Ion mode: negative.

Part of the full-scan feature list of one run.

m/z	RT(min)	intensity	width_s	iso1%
308.873	19.23	9.1e0	8	-
184.894	19.23	8.5e0	11	-
218.878	19.23	4.8e0	7	-
394.835	19.25	8.1e0	8	-
592.580	19.27	9.1e0	7	-
104.932	19.27	6.1e0	10	-
260.833	19.28	6.1e0	12	-
102.951	19.30	1.4e1	12	-
219.834	19.30	1.2e1	7	-
320.766	19.30	8.3e0	7	-
270.875	19.30	4.2e0	9	-
636.583	19.30	4.1e0	6	-
429.808	19.32	1.0e1	12	-
264.809	19.35	5.1e0	9	-
623.655	19.35	3.0e0	9	-
361.731	19.37	1.1e1	7	-
527.681	19.39	9.3e0	7	-
